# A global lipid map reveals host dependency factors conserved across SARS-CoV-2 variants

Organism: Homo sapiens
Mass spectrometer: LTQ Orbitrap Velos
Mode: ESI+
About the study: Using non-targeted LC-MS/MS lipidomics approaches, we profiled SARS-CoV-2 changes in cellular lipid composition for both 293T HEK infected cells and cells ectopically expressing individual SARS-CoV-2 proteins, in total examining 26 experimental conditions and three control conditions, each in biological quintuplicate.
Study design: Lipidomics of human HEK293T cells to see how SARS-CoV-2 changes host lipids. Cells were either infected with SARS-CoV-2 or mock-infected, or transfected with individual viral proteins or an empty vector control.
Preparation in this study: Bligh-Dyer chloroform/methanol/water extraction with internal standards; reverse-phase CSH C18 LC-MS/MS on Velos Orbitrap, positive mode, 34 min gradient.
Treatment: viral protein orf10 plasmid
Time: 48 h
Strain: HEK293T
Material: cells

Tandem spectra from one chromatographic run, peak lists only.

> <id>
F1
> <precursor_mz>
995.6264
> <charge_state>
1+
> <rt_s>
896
695.547 [1.7];
717.431 [18.6];
718.397 [1.9];
899.632 [1.5];
921.572 [2.5];
995.636 [100.0]

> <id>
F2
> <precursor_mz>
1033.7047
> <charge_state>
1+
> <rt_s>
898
664.272 [67.6];
669.719 [100.0];
853.329 [88.8];
880.620 [78.9];
894.780 [58.1];
900.470 [59.4];
951.253 [61.8];
970.350 [69.2];
975.306 [81.0];
1017.654 [64.6]

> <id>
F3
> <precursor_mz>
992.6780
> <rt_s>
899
472.130 [34.0];
584.283 [21.7];
637.065 [37.8];
638.150 [100.0];
639.143 [66.3];
692.880 [31.9];
694.053 [59.5];
695.106 [53.2];
750.171 [27.5];
751.129 [24.6]

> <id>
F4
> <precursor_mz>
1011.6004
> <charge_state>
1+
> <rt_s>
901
439.333 [12.5];
691.051 [9.7];
733.551 [29.2];
763.489 [9.8];
929.631 [38.1];
937.615 [11.0];
951.583 [34.1];
953.556 [100.0];
955.631 [33.0];
993.888 [9.8]

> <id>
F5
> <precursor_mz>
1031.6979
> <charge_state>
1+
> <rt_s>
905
343.260 [49.5];
369.435 [48.5];
396.683 [45.4];
879.588 [77.1];
914.772 [95.1];
946.355 [80.5];
949.396 [100.0];
978.453 [64.6];
987.550 [50.6];
995.659 [83.1]

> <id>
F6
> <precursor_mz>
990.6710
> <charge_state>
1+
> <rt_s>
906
471.149 [38.2];
527.200 [18.0];
563.192 [8.9];
583.252 [24.8];
636.088 [18.9];
637.095 [100.0];
691.583 [8.4];
693.011 [65.3];
748.411 [14.3];
749.212 [16.3]

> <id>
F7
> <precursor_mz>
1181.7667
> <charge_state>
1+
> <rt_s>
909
425.287 [20.6];
564.146 [22.4];
634.836 [21.7];
777.565 [26.5];
841.259 [21.1];
903.486 [100.0];
1053.356 [27.3];
1065.475 [28.0];
1096.456 [27.9];
1121.437 [21.0]

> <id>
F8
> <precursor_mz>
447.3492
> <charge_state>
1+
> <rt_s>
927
85.109 [54.4];
86.094 [11.8];
99.054 [30.3];
141.090 [100.0];
142.109 [62.9];
148.968 [17.0];
289.018 [46.3];
290.086 [67.0];
307.268 [34.2];
308.221 [54.5]

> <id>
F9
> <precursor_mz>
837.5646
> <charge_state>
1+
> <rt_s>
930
398.266 [20.2];
481.238 [14.0];
556.214 [14.5];
577.440 [33.4];
584.259 [15.8];
652.665 [100.0];
687.953 [17.2];
755.375 [32.2];
777.517 [17.8];
819.453 [19.3]

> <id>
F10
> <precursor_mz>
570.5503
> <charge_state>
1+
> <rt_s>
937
123.058 [5.2];
135.042 [6.4];
149.015 [4.7];
207.237 [4.1];
225.146 [47.5];
254.238 [17.9];
272.309 [100.0];
328.286 [9.9];
496.459 [10.3];
553.499 [5.9]

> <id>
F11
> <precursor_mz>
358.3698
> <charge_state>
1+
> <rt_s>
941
145.131 [18.6];
266.306 [18.8];
268.297 [33.5];
311.343 [5.1];
312.382 [12.7];
313.308 [5.2];
339.392 [37.0];
340.410 [100.0];
341.181 [7.6];
358.373 [87.7]

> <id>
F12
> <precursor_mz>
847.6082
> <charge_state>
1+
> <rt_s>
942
459.282 [92.2];
509.317 [88.7];
529.256 [49.8];
604.629 [100.0];
640.564 [48.5];
746.545 [54.6];
748.644 [46.4];
765.314 [50.2];
787.825 [49.3];
788.499 [51.5]

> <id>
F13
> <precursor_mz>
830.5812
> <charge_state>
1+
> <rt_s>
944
570.612 [33.1];
571.580 [34.6];
686.782 [10.0];
741.596 [8.4];
743.434 [100.0];
744.375 [22.4];
748.514 [14.3];
749.497 [12.2];
811.694 [11.8];
812.616 [19.3]

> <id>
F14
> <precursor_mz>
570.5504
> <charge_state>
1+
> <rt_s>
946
123.144 [6.8];
135.045 [7.7];
137.149 [4.1];
149.132 [6.5];
225.155 [46.5];
254.294 [24.5];
272.269 [100.0];
328.322 [12.6];
496.451 [12.0]

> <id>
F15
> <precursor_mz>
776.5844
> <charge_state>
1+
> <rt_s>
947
183.970 [35.3];
504.343 [47.2];
522.291 [100.0];
717.401 [20.4];
758.585 [5.6]

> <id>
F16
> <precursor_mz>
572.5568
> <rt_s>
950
136.154 [13.0];
225.214 [41.0];
226.222 [45.0];
254.288 [12.1];
272.261 [87.4];
273.298 [100.0];
274.300 [53.3];
497.574 [13.7];
498.518 [17.9];
555.183 [19.6]

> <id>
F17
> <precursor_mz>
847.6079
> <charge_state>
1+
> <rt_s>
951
283.031 [54.6];
507.235 [34.8];
565.675 [41.2];
570.380 [38.3];
648.573 [42.9];
662.564 [34.1];
745.346 [33.9];
787.293 [41.2];
789.545 [63.0];
829.589 [100.0]

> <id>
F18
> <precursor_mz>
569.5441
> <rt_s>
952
121.071 [6.2];
135.092 [12.7];
137.158 [5.1];
149.105 [6.2];
151.080 [5.6];
207.118 [6.6];
225.137 [43.6];
253.256 [18.7];
271.240 [100.0];
327.358 [14.1]

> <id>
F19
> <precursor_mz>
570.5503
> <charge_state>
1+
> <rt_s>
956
123.127 [8.4];
135.036 [11.4];
149.163 [8.3];
225.167 [58.2];
226.190 [24.4];
254.233 [23.6];
272.267 [100.0];
273.280 [63.5];
328.308 [15.3];
497.591 [13.9]

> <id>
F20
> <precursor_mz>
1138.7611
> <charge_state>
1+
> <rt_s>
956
219.175 [50.7];
415.176 [17.7];
471.240 [10.4];
563.230 [100.0];
619.293 [60.4];
675.356 [69.3];
711.286 [8.7];
731.418 [82.4];
787.482 [36.0];
843.544 [31.7]

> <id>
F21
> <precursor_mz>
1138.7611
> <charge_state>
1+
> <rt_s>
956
563.176 [35.7];
619.255 [40.5];
675.323 [61.5];
728.422 [30.8];
729.214 [95.7];
731.369 [78.5];
784.423 [63.5];
785.291 [69.7];
840.835 [100.0];
897.004 [40.2]

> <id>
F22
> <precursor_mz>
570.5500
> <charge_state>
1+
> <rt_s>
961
121.064 [5.3];
135.016 [9.5];
149.071 [7.2];
158.170 [5.6];
225.154 [49.0];
254.269 [24.0];
271.231 [8.0];
272.292 [100.0];
328.319 [14.1];
496.497 [14.7]

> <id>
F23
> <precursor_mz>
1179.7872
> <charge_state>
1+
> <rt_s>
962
885.703 [27.0];
906.672 [40.8];
1069.578 [30.3];
1097.366 [74.3];
1121.455 [58.4];
1122.062 [23.6];
1133.235 [23.3];
1141.989 [33.4];
1149.455 [31.1];
1162.000 [100.0]

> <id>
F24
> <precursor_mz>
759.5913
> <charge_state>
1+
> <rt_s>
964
399.462 [29.0];
572.751 [8.9];
574.463 [11.5];
618.550 [25.8];
699.365 [7.1];
700.732 [20.8];
701.614 [100.0];
715.871 [6.8];
716.582 [27.5];
741.608 [9.7]

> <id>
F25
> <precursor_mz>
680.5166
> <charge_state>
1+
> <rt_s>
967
184.074 [100.0];
185.078 [28.9];
186.079 [14.7]

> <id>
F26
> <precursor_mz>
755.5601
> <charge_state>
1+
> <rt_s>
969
184.074 [100.0];
185.078 [12.4];
225.222 [4.3];
272.298 [5.4];
346.335 [4.8];
514.459 [6.1];
570.550 [62.2];
638.456 [7.9];
755.565 [4.9]

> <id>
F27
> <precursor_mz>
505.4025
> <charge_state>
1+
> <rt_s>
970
181.176 [10.0];
184.191 [10.1];
220.862 [8.7];
370.782 [18.8];
407.064 [18.3];
446.346 [14.3];
447.390 [26.7];
487.417 [83.4];
488.432 [100.0];
496.876 [36.5]

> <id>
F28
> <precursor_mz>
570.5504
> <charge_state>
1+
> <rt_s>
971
121.078 [6.0];
123.105 [4.9];
135.023 [7.9];
149.079 [6.6];
158.111 [5.0];
225.130 [48.8];
254.248 [23.4];
272.243 [100.0];
328.323 [12.8];
496.580 [9.7]

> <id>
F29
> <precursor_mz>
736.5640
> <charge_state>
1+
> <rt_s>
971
104.108 [19.7];
114.865 [6.0];
184.074 [100.0];
251.297 [6.6];
300.230 [6.0];
324.000 [10.4];
338.961 [7.2];
494.988 [6.5];
591.281 [6.0];
728.367 [6.8]

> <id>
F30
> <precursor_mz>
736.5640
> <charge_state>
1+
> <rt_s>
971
177.032 [4.3];
184.078 [13.4];
339.404 [5.1];
341.190 [4.8];
551.526 [8.5];
595.484 [100.0];
677.675 [6.1];
678.511 [29.8];
718.538 [42.4];
719.558 [21.5]

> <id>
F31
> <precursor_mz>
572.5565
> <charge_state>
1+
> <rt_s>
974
135.096 [11.4];
225.160 [40.8];
226.155 [44.3];
254.255 [17.5];
255.225 [19.0];
272.252 [83.1];
273.235 [100.0];
274.219 [33.0];
329.334 [17.6];
498.512 [13.5]

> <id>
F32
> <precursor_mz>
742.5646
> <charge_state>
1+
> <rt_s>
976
184.036 [100.0];
570.755 [17.3];
606.731 [11.4];
617.713 [16.1];
618.526 [58.1];
683.595 [27.3];
687.088 [14.5];
697.619 [16.2];
724.593 [28.0];
742.571 [25.1]

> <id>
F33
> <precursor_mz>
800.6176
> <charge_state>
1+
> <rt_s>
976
146.028 [6.0];
146.983 [57.0];
184.076 [7.7];
460.258 [8.0];
461.258 [6.8];
595.474 [26.9];
617.457 [100.0];
698.663 [4.2];
713.494 [37.6];
741.459 [10.7]

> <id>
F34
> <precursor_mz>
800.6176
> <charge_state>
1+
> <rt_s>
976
460.209 [5.5];
461.318 [6.7];
601.593 [5.4];
617.450 [12.2];
712.528 [12.8];
713.491 [24.7];
740.564 [10.9];
741.426 [100.0]

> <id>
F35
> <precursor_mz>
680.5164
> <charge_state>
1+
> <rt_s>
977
184.074 [100.0];
185.078 [27.5];
186.079 [13.6]

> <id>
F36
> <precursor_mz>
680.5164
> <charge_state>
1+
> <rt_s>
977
184.042 [100.0];
185.024 [33.1];
186.010 [12.9];
662.448 [15.2];
663.485 [5.4]

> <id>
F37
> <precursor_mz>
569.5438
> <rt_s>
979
121.145 [5.5];
123.070 [4.0];
135.140 [8.4];
137.109 [4.8];
151.104 [5.4];
171.222 [5.1];
225.169 [45.1];
271.291 [100.0];
327.346 [13.3];
495.585 [14.7]

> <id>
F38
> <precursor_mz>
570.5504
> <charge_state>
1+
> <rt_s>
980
123.116 [7.3];
135.079 [11.9];
225.229 [48.0];
226.214 [20.8];
255.274 [12.0];
272.335 [100.0];
273.327 [50.3];
328.326 [15.1];
329.385 [5.7];
497.588 [11.0]

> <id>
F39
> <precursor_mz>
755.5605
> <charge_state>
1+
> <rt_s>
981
126.951 [4.6];
184.074 [100.0];
185.078 [10.8];
225.223 [8.3];
272.298 [6.6];
299.260 [6.7];
458.773 [4.6];
570.550 [73.5];
688.099 [4.7];
755.558 [6.9]

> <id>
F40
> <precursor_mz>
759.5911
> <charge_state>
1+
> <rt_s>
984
341.245 [12.8];
433.358 [16.3];
447.285 [38.2];
448.829 [13.1];
571.551 [14.8];
574.604 [13.4];
618.524 [22.7];
701.441 [100.0];
741.653 [19.6];
742.725 [11.7]

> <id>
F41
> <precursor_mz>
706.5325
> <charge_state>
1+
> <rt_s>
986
184.000 [100.0];
184.999 [27.7];
186.028 [13.0]

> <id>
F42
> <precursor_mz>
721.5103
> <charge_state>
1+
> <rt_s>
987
184.037 [16.1];
364.407 [26.1];
461.404 [15.2];
529.244 [16.4];
535.661 [30.2];
536.530 [100.0];
562.675 [20.0];
580.883 [27.3];
623.554 [18.1];
639.514 [32.4]

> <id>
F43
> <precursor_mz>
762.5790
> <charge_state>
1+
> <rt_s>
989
184.093 [17.9];
450.384 [10.0];
476.443 [13.6];
550.435 [9.3];
563.614 [18.1];
577.569 [31.8];
621.600 [100.0];
704.568 [43.3];
719.511 [9.8];
744.707 [13.1]

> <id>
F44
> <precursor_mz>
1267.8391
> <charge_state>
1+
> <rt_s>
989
689.754 [23.3];
726.570 [24.1];
984.575 [22.3];
1062.901 [23.6];
1071.148 [25.3];
1107.517 [32.1];
1191.933 [100.0];
1210.888 [77.2];
1212.063 [85.1];
1234.003 [21.7]

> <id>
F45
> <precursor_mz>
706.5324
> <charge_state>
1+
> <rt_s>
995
184.074 [100.0];
185.054 [30.4];
186.063 [13.9]

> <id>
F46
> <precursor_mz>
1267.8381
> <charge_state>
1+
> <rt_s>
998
805.640 [12.5];
899.711 [25.5];
945.615 [18.0];
1135.122 [16.7];
1153.642 [18.0];
1163.952 [13.6];
1179.761 [12.3];
1191.621 [57.0];
1210.674 [40.9];
1211.793 [100.0]

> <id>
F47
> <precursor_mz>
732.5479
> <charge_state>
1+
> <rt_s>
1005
184.019 [100.0];
185.033 [29.3];
186.010 [10.2]

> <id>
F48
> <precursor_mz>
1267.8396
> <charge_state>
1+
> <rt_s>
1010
931.612 [24.5];
932.532 [20.6];
985.429 [19.2];
1024.801 [22.7];
1041.510 [100.0];
1097.606 [64.3];
1153.496 [81.0];
1185.754 [21.9];
1193.880 [24.8];
1209.701 [19.1]

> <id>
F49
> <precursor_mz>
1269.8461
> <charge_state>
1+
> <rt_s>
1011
563.288 [14.8];
932.602 [22.6];
985.628 [26.2];
986.565 [34.2];
1042.101 [40.3];
1042.760 [100.0];
1043.622 [27.1];
1096.959 [19.1];
1098.567 [43.3];
1099.887 [19.4]

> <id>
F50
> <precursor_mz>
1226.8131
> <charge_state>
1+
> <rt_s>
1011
931.635 [5.3];
985.603 [5.0];
1041.422 [39.6];
1095.893 [4.5];
1096.954 [22.2];
1097.634 [65.7];
1152.851 [39.8];
1153.640 [100.0]

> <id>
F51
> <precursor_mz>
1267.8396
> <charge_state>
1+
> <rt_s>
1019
769.539 [43.4];
929.497 [51.9];
957.052 [36.1];
1041.553 [100.0];
1164.524 [31.0];
1203.943 [38.5];
1207.677 [31.1];
1209.744 [42.9];
1221.802 [30.6];
1249.639 [34.6]

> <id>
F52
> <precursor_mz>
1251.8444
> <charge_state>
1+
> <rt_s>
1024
731.583 [55.7];
810.613 [66.8];
895.585 [73.4];
918.416 [100.0];
931.713 [56.7];
1042.719 [51.7];
1111.109 [87.6];
1125.844 [90.4];
1167.332 [58.5];
1193.617 [69.9]

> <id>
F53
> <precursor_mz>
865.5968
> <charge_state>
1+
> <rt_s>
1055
609.520 [15.4];
680.068 [48.8];
680.744 [100.0];
740.553 [33.3];
745.831 [13.2];
764.142 [15.0];
780.613 [23.6];
783.588 [29.5];
805.510 [27.8];
847.566 [34.2]

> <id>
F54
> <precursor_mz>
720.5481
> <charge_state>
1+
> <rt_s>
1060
184.074 [100.0];
185.078 [24.3];
186.079 [10.1];
720.547 [6.2]

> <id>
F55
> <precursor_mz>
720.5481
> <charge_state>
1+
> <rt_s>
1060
183.976 [100.0];
184.981 [26.2];
186.010 [10.2];
596.447 [5.8]

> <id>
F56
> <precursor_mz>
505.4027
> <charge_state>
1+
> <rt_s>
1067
225.142 [7.4];
234.197 [4.8];
283.203 [7.3];
393.108 [7.1];
446.188 [12.5];
447.199 [8.6];
459.538 [6.2];
487.247 [100.0];
488.426 [23.7];
496.990 [23.0]

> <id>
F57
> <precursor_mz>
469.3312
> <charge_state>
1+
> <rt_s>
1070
171.059 [8.1];
282.274 [7.2];
329.146 [100.0];
330.127 [6.2];
342.948 [6.6];
403.849 [11.5];
409.212 [7.4];
430.206 [8.4];
451.446 [38.1];
452.423 [16.4]

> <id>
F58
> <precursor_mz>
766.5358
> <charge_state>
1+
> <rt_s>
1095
583.536 [20.1];
623.578 [7.4];
624.602 [13.2];
625.572 [87.3];
707.454 [100.0];
749.421 [8.0]

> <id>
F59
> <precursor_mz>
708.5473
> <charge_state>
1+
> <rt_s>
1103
184.074 [100.0];
185.078 [25.6];
186.079 [12.5]

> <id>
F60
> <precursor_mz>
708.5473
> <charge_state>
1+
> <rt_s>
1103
184.047 [100.0];
185.040 [29.9];
186.038 [11.5]

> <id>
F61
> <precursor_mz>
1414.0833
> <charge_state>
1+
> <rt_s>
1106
706.597 [68.1];
707.596 [100.0];
708.559 [60.9];
720.534 [9.0];
721.564 [15.8];
722.581 [7.4];
889.630 [4.1];
890.656 [6.4];
891.646 [5.9];
1355.091 [5.5]

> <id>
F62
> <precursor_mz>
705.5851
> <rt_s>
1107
184.074 [100.0];
185.078 [26.8];
186.079 [11.0]

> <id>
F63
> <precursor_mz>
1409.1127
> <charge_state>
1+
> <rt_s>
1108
703.543 [70.2];
706.463 [90.7];
720.500 [10.5];
888.883 [21.5];
889.597 [100.0]

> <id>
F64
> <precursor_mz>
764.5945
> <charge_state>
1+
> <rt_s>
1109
184.015 [63.4];
579.629 [6.5];
591.596 [5.0];
623.480 [100.0];
706.457 [50.7];
734.420 [7.7];
735.075 [4.9];
745.710 [4.1];
746.653 [20.7]

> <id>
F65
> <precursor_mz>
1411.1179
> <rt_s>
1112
703.518 [28.1];
704.569 [54.7];
705.579 [27.5];
706.598 [40.4];
707.533 [67.7];
708.525 [29.3];
888.895 [8.5];
889.653 [46.2];
890.605 [100.0];
891.703 [54.7]

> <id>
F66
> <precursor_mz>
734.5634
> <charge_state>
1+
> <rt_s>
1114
184.023 [100.0];
185.001 [30.0];
186.017 [11.7]

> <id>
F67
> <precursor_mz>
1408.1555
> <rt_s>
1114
702.652 [7.6];
703.628 [66.7];
704.574 [100.0];
705.592 [45.3];
885.726 [7.1];
886.678 [32.4];
887.638 [60.5];
888.716 [45.6]

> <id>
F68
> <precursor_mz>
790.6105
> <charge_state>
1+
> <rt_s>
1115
184.041 [23.7];
262.255 [5.5];
591.642 [13.4];
604.654 [5.6];
605.567 [49.5];
610.659 [8.4];
649.518 [100.0];
731.616 [7.3];
732.516 [51.5]

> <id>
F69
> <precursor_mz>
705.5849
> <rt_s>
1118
184.074 [100.0];
185.078 [29.6];
186.079 [12.5]

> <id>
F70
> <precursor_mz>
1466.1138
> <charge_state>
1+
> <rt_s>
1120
732.638 [31.6];
733.766 [100.0];
734.580 [27.1];
746.565 [4.5];
747.600 [8.0];
748.588 [4.5]

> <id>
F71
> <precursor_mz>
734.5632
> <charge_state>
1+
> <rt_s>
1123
184.075 [100.0];
185.064 [29.4];
186.059 [12.2]

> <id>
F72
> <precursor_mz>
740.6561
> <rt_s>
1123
184.017 [100.0];
184.988 [30.0];
186.001 [12.5];
599.498 [6.5];
722.645 [18.2]

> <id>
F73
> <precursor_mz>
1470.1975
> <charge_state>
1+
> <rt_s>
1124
732.583 [89.0];
738.599 [66.2];
746.575 [10.0];
914.769 [14.0];
915.639 [100.0]

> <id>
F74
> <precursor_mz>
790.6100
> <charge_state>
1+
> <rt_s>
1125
184.098 [26.8];
605.746 [15.6];
649.665 [19.6];
731.583 [4.5];
732.618 [100.0]

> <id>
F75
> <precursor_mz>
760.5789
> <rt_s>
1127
184.075 [100.0];
185.078 [22.8];
186.079 [8.1];
577.567 [35.3];
701.560 [49.1]

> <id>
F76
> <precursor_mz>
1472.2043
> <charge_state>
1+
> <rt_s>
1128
732.510 [45.6];
733.540 [80.9];
734.550 [50.7];
738.612 [40.5];
739.621 [61.0];
740.636 [40.3];
914.928 [11.6];
915.723 [52.8];
916.637 [100.0];
917.587 [76.4]

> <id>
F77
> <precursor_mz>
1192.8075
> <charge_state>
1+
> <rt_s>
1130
841.588 [19.3];
897.658 [26.8];
989.648 [42.6];
1007.447 [100.0];
1045.771 [73.9];
1062.736 [25.9];
1063.619 [86.8];
1101.819 [45.7];
1118.974 [47.1];
1119.649 [76.9]

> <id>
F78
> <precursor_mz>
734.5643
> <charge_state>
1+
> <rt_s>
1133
184.031 [100.0];
185.039 [26.9];
186.046 [11.9];
482.397 [11.1]

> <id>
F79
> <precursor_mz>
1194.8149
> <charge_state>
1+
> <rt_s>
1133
785.361 [46.6];
1008.876 [42.9];
1009.663 [43.7];
1046.608 [32.4];
1047.775 [33.7];
1064.699 [50.2];
1065.604 [68.4];
1119.825 [37.9];
1120.811 [47.9];
1121.662 [100.0]

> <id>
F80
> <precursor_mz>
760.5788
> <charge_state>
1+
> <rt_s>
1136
184.074 [100.0];
185.078 [24.4];
186.079 [10.1]

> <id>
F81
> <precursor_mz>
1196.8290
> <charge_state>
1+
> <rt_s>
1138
219.176 [65.7];
563.231 [72.9];
564.234 [100.0];
565.237 [49.9];
620.297 [67.1];
621.301 [37.1];
676.360 [68.5];
677.363 [45.5];
732.423 [64.6];
733.426 [62.1]

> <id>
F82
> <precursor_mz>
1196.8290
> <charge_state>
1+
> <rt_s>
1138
729.194 [50.0];
730.208 [77.4];
731.320 [60.4];
732.448 [64.9];
785.542 [76.6];
786.333 [69.5];
787.239 [62.0];
841.193 [65.5];
842.296 [100.0];
898.332 [51.5]

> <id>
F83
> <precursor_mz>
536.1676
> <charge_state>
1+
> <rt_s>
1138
149.046 [44.6];
167.056 [21.0];
221.086 [9.2];
223.065 [9.3];
239.096 [7.9];
281.053 [39.8];
299.064 [100.0];
344.978 [23.6];
359.030 [15.6];
415.039 [33.4]

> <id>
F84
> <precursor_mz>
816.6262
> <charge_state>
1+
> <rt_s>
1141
476.439 [4.9];
631.553 [80.9];
675.600 [7.5];
756.616 [13.0];
757.634 [16.2];
758.588 [100.0];
770.554 [5.8]

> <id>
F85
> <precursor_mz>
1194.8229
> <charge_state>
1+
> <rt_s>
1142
563.236 [21.9];
619.302 [29.0];
675.369 [50.0];
728.569 [21.1];
729.254 [54.7];
731.406 [65.6];
784.477 [62.4];
785.358 [55.9];
841.020 [100.0];
897.350 [28.7]

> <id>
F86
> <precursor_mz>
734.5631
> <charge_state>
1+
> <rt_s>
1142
184.001 [100.0];
184.988 [28.6];
185.999 [13.8]

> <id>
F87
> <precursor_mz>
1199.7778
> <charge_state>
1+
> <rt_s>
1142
732.429 [4.7];
734.522 [5.3];
787.329 [5.1];
788.428 [6.3];
789.387 [5.1];
844.437 [7.1];
899.666 [11.0];
900.597 [9.7];
921.688 [100.0];
922.668 [53.7]

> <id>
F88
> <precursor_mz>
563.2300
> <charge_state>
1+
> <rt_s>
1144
149.023 [21.7];
159.069 [22.6];
201.079 [25.7];
213.094 [19.3];
231.111 [34.3];
249.098 [44.6];
379.170 [20.3];
397.172 [35.0];
415.202 [17.2];
457.207 [100.0]

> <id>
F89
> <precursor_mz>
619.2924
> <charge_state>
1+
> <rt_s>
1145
163.115 [14.6];
205.135 [26.1];
231.112 [15.8];
249.118 [15.7];
305.195 [12.7];
397.203 [20.4];
453.254 [13.8];
457.235 [100.0];
513.267 [28.6];
563.243 [15.1]

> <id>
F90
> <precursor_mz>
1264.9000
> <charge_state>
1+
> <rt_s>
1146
745.374 [48.5];
801.562 [37.7];
854.510 [33.5];
855.561 [39.4];
910.875 [51.8];
911.555 [75.9];
967.410 [100.0];
969.631 [35.1];
1022.965 [35.6];
1023.685 [55.0]

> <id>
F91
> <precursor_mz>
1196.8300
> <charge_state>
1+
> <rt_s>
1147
219.175 [76.2];
563.230 [81.1];
564.234 [100.0];
565.237 [55.3];
620.297 [70.9];
621.298 [40.6];
676.360 [73.2];
677.363 [41.5];
732.423 [82.5];
733.425 [66.6]

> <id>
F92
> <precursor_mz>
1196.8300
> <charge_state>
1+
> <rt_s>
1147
729.138 [55.0];
730.325 [60.4];
731.383 [57.3];
732.491 [54.5];
785.609 [62.4];
786.421 [82.9];
841.255 [60.6];
842.402 [100.0];
843.413 [49.8];
898.461 [50.3]

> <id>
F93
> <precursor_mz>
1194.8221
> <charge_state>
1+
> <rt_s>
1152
563.291 [29.2];
619.323 [33.3];
675.441 [54.3];
729.210 [88.9];
731.428 [77.3];
784.704 [70.3];
785.426 [63.7];
840.205 [24.3];
841.227 [100.0];
897.339 [47.2]

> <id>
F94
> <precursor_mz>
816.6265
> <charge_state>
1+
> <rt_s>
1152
95.087 [7.9];
97.102 [5.0];
109.103 [5.2];
135.119 [4.8];
184.074 [14.8];
265.255 [6.2];
293.288 [8.3];
631.570 [100.0];
734.471 [20.7]

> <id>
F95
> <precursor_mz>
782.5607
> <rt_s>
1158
146.983 [100.0];
184.075 [20.3];
576.510 [25.6];
577.514 [22.7];
597.489 [14.5];
598.492 [72.9];
599.496 [63.2];
722.486 [38.2];
723.489 [41.7];
782.563 [27.6]

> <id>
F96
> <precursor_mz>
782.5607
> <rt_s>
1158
598.514 [10.6];
599.519 [8.0];
721.797 [10.0];
722.754 [100.0];
723.712 [74.4]

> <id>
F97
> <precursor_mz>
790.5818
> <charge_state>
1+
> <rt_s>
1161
184.011 [100.0];
550.260 [10.7];
605.485 [84.5];
649.487 [22.2]

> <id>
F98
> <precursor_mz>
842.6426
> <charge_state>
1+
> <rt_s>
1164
558.195 [6.5];
560.316 [4.1];
657.617 [16.4];
701.561 [13.3];
760.502 [100.0];
761.460 [8.9];
782.450 [4.9];
783.626 [24.2];
784.604 [62.4]

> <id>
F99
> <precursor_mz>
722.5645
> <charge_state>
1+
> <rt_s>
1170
184.074 [100.0];
185.078 [26.4];
186.079 [11.0];
722.563 [9.3]

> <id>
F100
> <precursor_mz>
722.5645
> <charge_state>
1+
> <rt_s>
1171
184.018 [100.0];
185.043 [28.8];
186.042 [12.9];
598.518 [21.1];
705.555 [10.3]
